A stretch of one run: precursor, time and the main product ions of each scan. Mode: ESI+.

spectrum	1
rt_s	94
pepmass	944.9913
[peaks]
1. 225.0602	100
2. 722.1944	65
3. 602.5520	64
4. 626.6550	58
5. 755.6685	58
6. 272.7805	57
7. 279.1808	56
8. 485.7256	56
9. 945.0012	55
10. 266.7693	53
11. 303.7197	52
12. 619.6481	51
13. 661.7330	45
14. 542.5898	43
15. 790.6107	43
16. 788.5551	42
17. 664.4717	40
18. 769.8882	40
//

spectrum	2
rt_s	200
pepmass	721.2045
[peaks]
1. 372.0936	100
2. 373.0971	20
3. 294.1112	11
4. 295.1186	10
5. 160.0297	9
6. 213.0547	9
7. 214.0541	9
8. 586.3455	7
9. 372.1718	7
10. 182.0114	7
11. 175.0874	6
12. 380.2310	6
13. 326.9014	6
14. 251.7806	6
15. 127.0797	6
16. 226.1055	6
17. 304.1013	5
18. 430.0893	5
//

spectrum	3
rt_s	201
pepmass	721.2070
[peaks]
1. 372.0948	100
2. 373.0971	30
3. 213.0554	25
4. 294.1154	24
5. 160.0269	20
6. 182.0113	15
7. 374.0943	11
8. 295.1186	11
9. 337.0948	10
10. 118.0501	9
11. 478.0195	9
12. 219.1027	9
13. 394.1560	8
14. 372.1647	8
15. 456.0126	8
16. 360.0804	7
17. 486.0152	7
18. 341.1685	7
//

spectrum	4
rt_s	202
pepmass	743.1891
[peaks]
1. 394.0763	100
2. 524.3132	33
3. 395.0749	32
4. 425.2273	20
5. 323.1595	18
6. 359.2058	17
7. 554.2238	17
8. 723.4420	17
9. 352.1723	15
10. 313.1533	15
11. 396.0826	14
12. 177.1071	14
13. 673.8569	13
14. 89.0396	13
15. 525.3395	13
16. 451.2325	12
17. 643.9918	12
18. 524.0623	12
//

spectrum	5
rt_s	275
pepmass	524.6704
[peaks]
1. 160.0308	100
2. 333.0845	45
3. 161.0343	27
4. 259.0573	21
5. 184.0755	17
6. 256.0315	16
7. 333.1254	15
8. 302.9374	15
9. 507.0147	15
10. 162.0267	15
11. 241.1509	15
12. 292.8264	15
13. 159.9707	14
14. 306.1186	14
15. 356.7684	14
16. 208.0990	14
17. 390.9303	13
18. 182.0447	13
//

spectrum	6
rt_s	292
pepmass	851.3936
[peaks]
1. 437.1898	100
2. 438.1908	30
3. 437.2717	25
4. 534.9905	16
5. 162.9568	13
6. 694.9131	13
7. 192.1736	11
8. 807.9968	11
9. 322.8416	10
10. 266.8085	10
11. 388.8695	10
12. 668.8658	10
13. 809.0229	10
14. 570.8290	10
15. 225.0663	10
16. 265.1776	10
17. 539.1829	9
18. 551.0926	9
//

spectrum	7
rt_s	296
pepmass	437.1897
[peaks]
1. 437.1891	100
2. 285.1753	11
3. 337.1049	11
4. 133.0792	10
5. 337.1888	10
6. 365.0923	10
7. 395.1711	10
8. 266.2698	10
9. 221.0433	8
10. 340.1705	8
11. 150.9927	8
12. 184.9694	8
13. 390.9461	8
14. 203.0127	8
15. 304.1255	8
16. 400.9498	8
17. 215.0606	7
18. 154.9911	7
//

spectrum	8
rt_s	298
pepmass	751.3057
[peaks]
1. 437.1902	100
2. 438.1927	27
3. 337.1003	21
4. 184.9504	12
5. 249.1721	12
6. 337.0500	11
7. 505.9677	11
8. 736.8634	11
9. 160.9882	10
10. 369.0837	10
11. 431.2318	10
12. 437.2918	10
13. 338.1311	10
14. 456.2077	10
15. 345.1381	9
16. 663.0021	9
17. 635.0083	9
18. 443.2446	9
//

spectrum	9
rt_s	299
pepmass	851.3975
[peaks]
1. 437.1872	100
2. 438.1959	20
3. 439.1982	13
4. 807.9954	8
5. 184.0644	7
6. 256.9388	7
7. 120.1634	7
8. 258.8159	7
9. 526.9237	7
10. 140.0533	7
11. 561.2278	7
12. 437.2465	6
13. 804.0206	6
14. 434.9425	6
15. 440.1904	6
16. 589.8351	6
17. 625.0637	6
18. 809.9952	5
//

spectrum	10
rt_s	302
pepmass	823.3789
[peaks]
1. 437.1898	100
2. 438.1902	35
3. 409.1718	13
4. 439.1850	9
5. 410.1760	9
6. 184.0531	8
7. 436.1294	7
8. 249.2444	7
9. 580.9664	7
10. 438.2552	7
11. 234.0419	6
12. 470.2196	6
13. 437.2729	6
14. 358.1554	6
15. 115.0686	6
16. 423.0642	6
17. 767.4254	6
18. 168.0257	6
//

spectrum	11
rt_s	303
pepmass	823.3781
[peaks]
1. 437.1891	100
2. 438.1901	35
3. 140.0509	10
4. 210.1387	10
5. 513.1840	10
6. 184.0647	9
7. 212.0248	9
8. 356.1982	9
9. 455.2236	9
10. 223.0964	9
11. 409.1664	9
12. 164.9373	8
13. 185.0614	8
14. 372.9745	8
15. 619.0602	8
16. 745.9521	8
17. 134.9874	8
18. 407.1837	8
//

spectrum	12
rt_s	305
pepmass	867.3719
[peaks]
1. 453.1633	100
2. 454.1691	20
3. 437.1918	15
4. 455.1642	7
5. 456.1776	4
6. 808.7407	3
7. 82.9221	3
8. 439.2174	3
9. 110.0591	3
//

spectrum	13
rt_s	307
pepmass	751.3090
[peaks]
1. 437.1911	100
2. 438.1927	42
3. 439.1924	14
4. 337.0971	10
5. 511.1235	5
6. 347.3209	4
7. 386.1187	4
8. 375.2007	4
9. 277.7911	4
10. 437.1405	3
11. 337.2181	3
12. 347.0134	3
13. 398.4183	3
14. 152.8748	3
15. 336.2223	3
16. 523.1619	3
17. 336.1468	3
18. 480.8011	3
//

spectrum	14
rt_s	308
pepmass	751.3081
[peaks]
1. 437.1897	100
2. 438.1917	28
3. 337.0985	12
4. 439.1969	7
5. 129.0076	3
//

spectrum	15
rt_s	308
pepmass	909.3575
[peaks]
1. 437.1887	100
2. 438.1912	42
3. 495.1519	23
4. 497.1495	19
5. 496.1529	19
6. 283.0240	15
7. 439.1846	14
8. 492.1259	14
9. 547.0214	12
10. 542.1781	12
11. 566.9457	12
12. 496.1892	12
13. 437.2760	12
14. 491.1357	12
15. 513.8413	12
16. 275.0212	11
17. 269.0765	11
18. 453.1642	11
//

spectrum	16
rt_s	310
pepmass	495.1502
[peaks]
1. 437.1885	100
2. 184.0624	95
3. 438.1927	28
4. 151.9519	14
5. 124.9788	13
6. 135.1029	13
7. 195.0293	13
8. 86.0748	13
9. 80.9263	12
10. 107.0081	12
11. 82.9348	12
12. 245.0938	12
13. 310.9619	12
14. 104.9979	11
15. 191.0233	11
16. 317.1837	11
17. 185.0749	11
18. 181.0160	10
//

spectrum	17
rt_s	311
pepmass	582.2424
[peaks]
1. 437.1894	100
2. 438.1924	38
3. 439.1995	17
4. 167.0864	12
5. 407.3560	10
6. 437.1216	10
7. 425.3325	10
8. 417.9482	10
9. 165.0930	9
10. 339.1666	9
11. 166.0774	9
12. 337.0872	9
13. 516.9871	9
14. 365.9665	8
15. 284.2762	8
16. 289.1504	8
17. 444.9415	8
18. 435.9550	8
//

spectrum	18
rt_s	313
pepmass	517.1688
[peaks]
1. 517.1705	100
2. 343.1283	17
3. 89.0385	17
4. 151.9959	14
5. 508.5959	14
6. 318.8533	13
7. 354.9908	12
8. 104.0912	12
9. 281.9748	11
10. 293.9466	11
11. 453.1812	11
12. 187.0028	10
13. 389.1556	10
14. 392.9846	9
15. 394.8864	9
16. 396.1832	9
17. 415.1728	9
18. 507.7579	9
//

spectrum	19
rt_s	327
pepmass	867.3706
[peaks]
1. 453.1631	100
2. 451.2026	81
3. 437.1905	77
4. 454.1643	29
5. 452.2120	26
6. 438.1934	25
7. 184.0619	22
8. 453.2151	20
9. 120.0661	19
10. 140.0527	18
11. 451.1385	12
12. 207.1121	12
13. 605.5487	12
14. 396.3575	11
15. 134.9880	11
16. 353.0160	11
17. 511.1233	10
18. 135.0636	10
//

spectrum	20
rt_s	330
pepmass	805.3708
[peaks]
1. 437.1914	100
2. 439.1967	27
3. 438.1975	24
4. 184.0611	17
5. 391.1584	17
6. 134.9828	14
7. 203.0496	12
8. 180.1959	10
9. 133.0747	10
10. 266.2471	9
11. 361.3378	9
12. 456.7390	9
13. 306.9820	9
14. 303.1556	8
15. 351.9561	8
16. 219.2028	8
17. 295.0897	8
18. 549.0740	8
//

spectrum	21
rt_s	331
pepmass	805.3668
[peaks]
1. 437.1903	100
2. 438.1949	34
3. 184.0625	24
4. 308.9250	16
5. 491.0241	15
6. 352.8629	14
7. 487.3264	13
8. 219.1603	13
9. 164.9168	12
10. 435.2414	12
11. 440.2018	12
12. 173.1120	12
13. 578.1906	12
14. 385.1503	12
15. 526.2125	11
16. 131.8984	11
17. 115.0622	10
18. 524.2534	10
//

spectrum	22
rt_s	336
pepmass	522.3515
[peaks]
1. 184.0619	100
2. 339.2807	20
3. 86.0762	16
4. 185.0649	11
5. 150.0098	8
6. 340.2785	8
7. 97.0830	7
8. 265.2454	7
9. 106.0354	7
10. 142.9957	7
11. 244.0430	7
12. 140.0417	7
13. 325.9315	7
14. 173.0179	6
15. 121.0871	6
16. 306.2752	6
17. 338.0953	6
18. 134.0028	6
//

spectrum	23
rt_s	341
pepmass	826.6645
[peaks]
1. 184.0623	100
2. 198.8533	19
3. 149.0083	16
4. 408.2313	14
5. 183.1354	14
6. 679.0739	13
7. 767.5520	13
8. 440.9794	13
9. 446.2592	12
10. 708.9543	12
11. 270.9615	12
12. 408.1841	12
13. 578.9653	11
14. 186.0661	11
15. 407.1713	11
16. 411.7493	11
17. 266.8800	11
18. 699.0120	11
//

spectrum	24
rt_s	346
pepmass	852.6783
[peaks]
1. 184.0627	100
2. 134.9909	24
3. 852.6720	17
4. 312.1548	14
5. 566.2263	14
6. 120.0632	14
7. 168.0256	14
8. 200.8598	13
9. 256.9356	12
10. 385.1781	12
11. 242.9013	12
12. 458.8738	12
13. 807.9911	12
14. 213.1522	11
15. 332.9601	11
16. 274.0823	11
17. 441.2672	11
18. 708.7526	11
//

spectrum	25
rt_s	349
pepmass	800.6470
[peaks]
1. 184.0617	100
2. 219.1644	30
3. 627.0389	18
4. 275.2423	16
5. 620.1982	15
6. 359.9938	14
7. 124.9816	14
8. 219.1940	13
9. 349.1831	13
10. 345.9218	13
11. 738.5863	13
12. 147.0056	13
13. 220.1682	12
14. 391.1624	12
15. 429.9574	12
16. 455.9576	12
17. 155.0184	12
18. 235.0100	12
//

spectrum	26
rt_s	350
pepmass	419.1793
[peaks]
1. 419.1760	100
2. 132.9921	15
3. 93.0490	15
4. 337.1927	15
5. 147.0116	14
6. 241.0523	13
7. 215.1338	13
8. 357.1819	13
9. 175.0190	13
10. 167.0145	12
11. 130.0600	12
12. 164.9169	12
13. 119.0752	11
14. 159.0693	11
15. 164.1009	11
16. 169.0789	11
17. 203.0388	11
18. 245.0379	11
//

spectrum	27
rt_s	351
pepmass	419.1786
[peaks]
1. 419.1783	100
2. 159.0693	17
3. 147.1047	16
4. 321.1420	15
5. 271.1957	12
6. 223.0452	11
7. 263.0647	11
8. 134.9873	9
9. 118.9763	9
10. 229.1739	9
11. 215.1369	9
12. 91.0365	8
13. 208.9731	8
14. 131.0868	8
15. 170.0003	8
16. 105.0549	8
17. 173.0833	8
18. 221.0462	8
//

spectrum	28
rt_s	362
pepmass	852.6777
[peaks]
1. 184.0619	100
2. 852.6857	14
3. 184.0874	14
4. 808.0131	8
5. 105.1263	7
6. 185.0597	6
7. 386.0598	6
8. 456.1526	6
9. 578.5060	6
10. 292.9080	6
11. 520.2828	6
12. 264.2493	6
13. 316.9960	6
14. 548.9293	6
15. 282.2720	5
16. 314.7877	5
17. 118.8702	5
18. 224.9232	5
//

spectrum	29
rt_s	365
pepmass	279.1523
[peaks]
1. 149.0103	100
2. 191.0718	21
3. 121.0134	20
4. 150.0132	18
5. 105.0496	16
6. 91.0338	14
7. 218.0975	13
8. 92.9359	11
9. 204.0820	11
10. 138.0817	10
11. 179.0901	10
12. 105.0122	9
13. 122.0144	9
14. 106.0518	9
15. 159.0970	8
16. 202.0423	8
17. 205.1000	8
18. 129.0520	8
//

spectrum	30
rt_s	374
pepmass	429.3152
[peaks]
1. 429.3143	100
2. 311.2867	40
3. 312.2851	17
4. 354.0518	15
5. 174.1373	14
6. 101.0588	13
7. 152.9438	12
8. 169.0350	12
9. 157.0699	11
10. 187.0982	10
11. 317.1026	10
12. 111.0648	9
13. 386.0994	9
14. 203.0157	8
15. 313.3014	8
16. 401.9101	8
17. 309.1071	8
18. 386.2401	8
//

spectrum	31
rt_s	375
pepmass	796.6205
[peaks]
1. 184.0620	100
2. 219.1640	43
3. 796.6185	17
4. 543.2021	17
5. 184.1431	15
6. 276.8774	15
7. 99.9743	15
8. 129.0620	15
9. 605.5391	15
10. 207.0407	14
11. 160.8925	13
12. 223.0935	13
13. 570.2359	12
14. 194.9908	12
15. 468.9663	12
16. 487.1381	12
17. 337.1051	12
18. 393.0875	12
//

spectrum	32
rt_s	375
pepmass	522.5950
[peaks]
1. 522.5942	100
2. 244.9229	16
3. 301.2101	13
4. 270.3071	12
5. 374.2273	12
6. 128.9355	12
7. 423.0563	11
8. 139.9994	10
9. 279.9025	10
10. 313.0445	10
11. 179.0609	10
12. 259.1042	10
13. 271.1712	10
14. 265.2070	9
15. 290.8467	9
16. 376.2413	9
17. 484.3560	9
18. 193.0954	8
//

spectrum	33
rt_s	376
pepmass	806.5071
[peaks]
1. 219.1645	100
2. 806.5057	78
3. 184.0598	40
4. 220.1694	23
5. 749.5060	21
6. 146.9674	20
7. 221.1670	17
8. 339.2751	17
9. 305.0693	16
10. 546.4129	14
11. 219.1953	13
12. 394.8670	13
13. 370.1648	13
14. 536.6336	12
15. 627.0341	12
16. 104.9348	12
17. 347.0023	12
18. 129.0620	12
//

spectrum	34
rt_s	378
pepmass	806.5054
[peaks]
1. 806.5053	100
2. 220.1654	50
3. 184.0596	30
4. 219.1655	27
5. 625.5116	18
6. 337.2681	13
7. 749.5219	12
8. 342.0503	12
9. 217.1590	12
10. 200.9417	12
11. 770.4626	11
12. 459.0998	11
13. 588.3591	11
14. 263.2259	11
15. 370.1617	11
16. 133.0081	11
17. 260.9409	11
18. 484.8633	11
//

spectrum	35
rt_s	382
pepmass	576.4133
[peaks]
1. 576.4100	100
2. 322.2666	12
3. 226.1323	12
4. 174.0261	11
5. 327.7571	11
6. 190.0080	9
7. 200.0942	9
8. 112.0432	9
9. 87.0256	9
10. 241.0768	9
11. 246.8803	9
12. 134.9896	8
13. 136.9997	8
14. 303.2385	8
15. 573.1775	8
16. 373.8347	8
17. 441.3466	8
18. 407.1152	8
//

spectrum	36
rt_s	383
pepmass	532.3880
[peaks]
1. 532.3874	100
2. 339.1004	13
3. 80.9315	13
4. 184.0861	13
5. 530.6309	12
6. 264.1909	11
7. 162.0392	11
8. 446.9603	11
9. 522.3930	11
10. 98.8996	10
11. 190.9105	10
12. 361.1749	10
13. 529.8710	10
14. 297.0357	10
15. 134.9918	9
16. 389.2393	9
17. 212.1172	9
18. 338.0835	9
//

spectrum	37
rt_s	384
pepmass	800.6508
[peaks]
1. 184.0623	100
2. 219.1653	82
3. 220.1675	15
4. 185.0643	12
5. 203.1322	11
6. 184.0899	9
7. 800.6451	7
8. 194.9913	6
9. 221.1738	6
10. 163.1153	4
11. 200.1110	4
12. 169.9742	4
13. 146.9669	4
14. 98.9688	4
15. 196.0038	4
16. 367.3898	4
17. 339.2834	4
18. 182.9765	4
//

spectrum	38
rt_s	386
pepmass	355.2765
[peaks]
1. 355.2777	100
2. 183.0896	12
3. 95.0678	11
4. 221.9130	11
5. 213.0854	10
6. 254.1328	10
7. 151.9910	10
8. 172.0803	10
9. 119.0697	10
10. 232.0933	9
11. 338.3615	8
12. 162.0393	8
13. 353.2549	8
14. 339.0749	7
15. 255.1225	7
16. 275.9120	7
17. 153.1304	6
18. 242.2635	6
//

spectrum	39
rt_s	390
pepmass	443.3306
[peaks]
1. 443.3313	100
2. 184.8802	11
3. 202.0875	11
4. 355.2944	11
5. 237.9878	10
6. 400.1064	10
7. 170.9946	10
8. 310.3068	10
9. 255.0433	9
10. 287.1291	9
11. 407.4043	9
12. 337.2181	8
13. 126.0932	8
14. 383.1711	8
15. 299.1537	8
16. 141.1095	8
17. 315.1512	7
18. 441.4137	7
//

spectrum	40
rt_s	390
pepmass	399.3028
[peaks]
1. 399.3032	100
2. 190.1068	13
3. 217.0945	11
4. 293.3336	11
5. 121.0828	10
6. 283.2616	10
7. 113.9071	9
8. 142.9339	9
9. 233.1152	9
10. 157.0697	8
11. 194.9978	8
12. 155.9530	8
13. 397.2723	8
14. 355.2082	8
15. 275.1005	8
16. 264.2526	7
17. 311.2881	7
18. 279.1578	7
//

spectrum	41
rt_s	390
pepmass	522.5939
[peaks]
1. 522.5948	100
2. 270.3051	8
3. 165.0624	6
4. 281.8314	5
5. 161.1119	5
6. 313.1850	5
7. 171.1090	4
8. 447.1865	4
9. 175.0005	4
10. 240.9041	4
11. 448.1889	4
12. 147.0634	4
13. 299.1434	4
14. 397.2842	4
15. 520.5754	4
16. 453.1221	4
17. 259.0625	4
18. 321.1116	4
//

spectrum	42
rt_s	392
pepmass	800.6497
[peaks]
1. 184.0614	100
2. 219.1645	54
3. 185.0640	13
4. 194.9930	10
5. 220.1675	7
6. 86.0749	6
7. 103.0209	5
8. 211.0734	5
9. 133.0677	5
10. 115.0324	5
11. 138.9334	5
12. 366.9254	5
13. 87.0275	5
14. 175.0926	5
15. 190.0930	5
16. 283.1646	5
17. 509.2733	5
18. 221.1231	4
//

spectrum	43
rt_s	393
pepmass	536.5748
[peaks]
1. 536.5757	100
2. 282.2721	33
3. 299.0540	22
4. 103.9878	15
5. 283.2787	13
6. 313.8785	13
7. 433.1414	13
8. 284.3266	12
9. 188.0674	11
10. 194.1021	11
11. 215.9449	11
12. 218.9115	11
13. 516.5669	11
14. 373.2356	11
15. 477.2073	11
16. 176.0530	11
17. 225.0724	11
18. 284.2868	11
//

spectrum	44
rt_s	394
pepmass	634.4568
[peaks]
1. 634.4579	100
2. 176.0568	25
3. 631.9758	24
4. 177.1070	24
5. 167.7939	23
6. 326.2979	23
7. 606.8105	22
8. 542.1693	21
9. 405.7610	21
10. 166.0832	20
11. 242.8489	20
12. 116.0561	20
13. 101.0987	20
14. 133.0693	19
15. 589.6331	19
16. 332.0108	18
17. 503.0391	17
18. 573.1971	17
//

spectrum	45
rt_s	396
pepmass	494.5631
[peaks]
1. 494.5636	100
2. 133.0708	22
3. 283.1696	14
4. 492.5474	13
5. 311.1375	7
6. 140.8688	7
7. 89.0439	7
8. 174.1417	7
9. 183.0560	7
10. 149.9125	6
11. 166.0652	6
12. 167.0531	6
13. 320.1293	6
14. 195.1115	6
15. 165.0344	6
16. 149.0569	6
17. 270.0266	6
18. 319.2158	6
//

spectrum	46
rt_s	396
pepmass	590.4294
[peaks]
1. 590.4283	100
2. 588.5483	28
3. 337.1021	24
4. 101.0807	23
5. 204.1304	22
6. 406.0334	22
7. 322.1278	21
8. 220.1694	21
9. 219.1676	20
10. 245.1095	20
11. 162.0420	19
12. 348.1995	19
13. 176.0568	19
14. 327.1999	18
15. 333.2690	17
16. 264.8348	17
17. 396.2627	16
18. 166.0883	16
//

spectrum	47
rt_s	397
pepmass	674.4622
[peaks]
1. 323.1786	100
2. 267.1155	86
3. 527.2959	32
4. 415.1678	31
5. 324.1844	27
6. 471.2382	24
7. 433.1799	24
8. 489.2443	23
9. 268.1162	20
10. 546.3052	13
11. 545.3075	12
12. 379.2419	11
13. 219.1614	11
14. 149.0453	9
15. 528.3006	9
16. 159.0677	8
17. 380.2573	8
18. 434.1754	7
//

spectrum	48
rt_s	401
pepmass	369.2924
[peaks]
1. 369.2933	100
2. 147.1116	12
3. 149.0592	12
4. 153.0936	12
5. 199.1617	12
6. 124.0726	10
7. 172.9969	9
8. 325.3236	9
9. 184.0998	9
10. 213.1087	8
11. 282.3054	8
12. 215.1159	8
13. 184.8721	7
14. 367.1844	7
15. 182.8852	7
16. 230.0867	7
17. 194.0965	6
18. 281.2476	5
//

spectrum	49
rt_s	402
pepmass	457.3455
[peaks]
1. 457.3459	100
2. 97.0477	11
3. 265.1161	9
4. 226.0516	8
5. 240.2565	7
6. 454.5353	7
7. 453.2490	7
8. 259.2245	7
9. 436.5321	6
10. 455.1427	6
11. 158.9540	6
12. 134.9850	6
13. 275.9319	6
14. 379.0615	6
15. 427.9891	5
16. 184.8666	5
17. 227.1289	5
18. 358.0726	5
//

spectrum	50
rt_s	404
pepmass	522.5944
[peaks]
1. 522.5948	100
2. 270.3114	4
3. 244.8666	3
4. 320.1396	3
5. 292.1395	2
6. 85.0815	2
7. 376.8079	2
8. 519.8474	2
9. 137.1161	2
10. 224.0147	2
11. 337.0938	2
12. 485.9449	2
13. 258.8032	2
14. 503.2348	2
15. 492.5184	2
16. 315.8219	2
17. 463.2106	2
18. 416.3727	2
//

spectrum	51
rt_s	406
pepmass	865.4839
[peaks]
1. 553.2545	100
2. 554.2585	31
3. 184.0591	19
4. 555.2565	10
5. 338.0992	8
6. 563.6038	6
7. 552.8810	6
8. 321.3001	6
9. 553.3281	6
10. 335.3148	6
11. 337.0985	6
12. 494.5599	6
13. 550.8849	6
14. 752.5624	6
15. 605.5682	5
16. 525.1409	5
17. 684.0606	5
18. 335.2154	5
//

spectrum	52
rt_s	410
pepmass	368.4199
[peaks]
1. 368.4193	100
2. 107.0369	14
3. 102.0887	13
4. 109.0872	12
5. 349.3243	12
6. 85.0798	11
7. 256.2957	10
8. 311.1479	10
9. 324.3227	9
10. 134.9920	9
11. 184.8724	9
12. 195.9623	9
13. 280.2384	8
14. 126.1357	8
15. 154.9491	7
16. 204.1729	7
17. 146.0526	7
18. 366.4345	5
//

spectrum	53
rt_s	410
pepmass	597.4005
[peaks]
1. 219.1625	100
2. 207.0588	58
3. 225.0672	48
4. 292.1482	47
5. 256.1269	37
6. 247.1209	22
7. 366.2195	21
8. 310.1563	18
9. 177.1029	17
10. 220.1638	17
11. 284.2227	16
12. 246.1413	14
13. 265.1292	14
14. 176.0551	14
15. 133.8970	13
16. 144.0389	13
17. 189.1021	13
18. 219.1329	13
//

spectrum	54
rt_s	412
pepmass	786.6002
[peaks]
1. 184.0624	100
2. 786.5952	15
3. 185.0661	12
4. 605.5555	10
5. 603.5347	6
6. 604.5236	5
7. 309.2767	5
8. 339.2781	4
9. 265.2445	3
10. 239.1392	3
11. 95.0640	3
12. 109.0892	3
13. 447.3379	3
14. 93.0489	3
15. 340.2750	3
16. 64.9450	3
17. 146.9863	3
//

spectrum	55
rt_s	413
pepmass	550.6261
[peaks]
1. 550.6234	100
2. 166.0839	12
3. 298.3387	8
4. 119.0675	7
5. 133.0514	6
6. 270.3049	6
7. 301.2029	5
8. 91.0365	5
9. 265.1711	5
10. 125.0705	5
11. 133.0730	5
12. 142.9243	5
13. 152.0719	5
14. 233.0695	5
15. 412.3100	5
16. 105.9371	5
17. 322.1560	5
18. 193.0703	5
//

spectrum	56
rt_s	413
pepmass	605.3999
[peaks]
1. 605.4006	100
2. 603.3983	52
3. 225.0724	33
4. 545.3762	32
5. 603.4377	26
6. 546.3811	25
7. 208.0544	23
8. 292.1531	21
9. 433.2544	21
10. 226.0749	21
11. 602.4355	19
12. 243.0756	17
13. 602.4742	17
14. 323.1570	17
15. 186.0226	16
16. 520.2645	16
17. 90.9644	16
18. 308.1502	16
//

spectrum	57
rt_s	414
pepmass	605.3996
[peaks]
1. 605.4000	100
2. 225.0690	48
3. 545.3688	31
4. 190.0463	27
5. 179.0563	26
6. 603.4494	23
7. 603.3870	21
8. 189.0461	21
9. 207.0529	17
10. 433.2568	17
11. 223.1021	16
12. 545.4324	15
13. 219.0997	15
14. 259.1455	15
15. 576.1464	15
16. 188.8943	14
17. 208.0687	14
18. 282.1617	14
//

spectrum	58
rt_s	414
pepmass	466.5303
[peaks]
1. 466.5309	100
2. 198.0858	13
3. 408.2792	13
4. 301.2037	13
5. 337.7438	11
6. 138.8958	11
7. 213.0013	11
8. 270.3116	11
9. 184.8801	10
10. 207.0863	10
11. 210.0003	10
12. 223.8273	9
13. 403.2138	9
14. 166.0804	9
15. 305.1350	9
16. 464.9836	9
17. 173.0675	9
18. 119.0328	8
//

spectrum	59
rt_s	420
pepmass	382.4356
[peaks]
1. 382.4361	100
2. 107.0328	11
3. 163.1447	11
4. 115.0209	9
5. 186.0445	9
6. 239.1209	8
7. 324.3220	8
8. 380.3164	8
9. 130.1484	7
10. 109.0477	7
11. 278.1657	7
12. 351.0617	7
13. 158.1819	6
14. 275.1072	6
15. 175.0033	6
16. 215.2532	6
17. 283.1747	6
18. 328.1247	6
//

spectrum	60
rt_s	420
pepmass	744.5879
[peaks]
1. 184.0619	100
2. 185.0647	15
3. 744.5880	13
4. 124.9861	12
5. 606.5511	9
6. 255.1006	7
7. 191.1306	7
8. 215.1219	6
9. 505.3424	6
10. 397.2328	6
11. 704.4416	6
12. 421.2713	6
13. 540.3980	6
14. 89.0386	5
15. 310.3105	5
16. 392.2917	5
17. 503.4182	5
18. 506.2231	5
//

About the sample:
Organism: Homo sapiens
Instrument: maXis
Material: mouth rinse
Method: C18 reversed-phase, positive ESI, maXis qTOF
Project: Cross Sectional CF Sputum Samples
Repository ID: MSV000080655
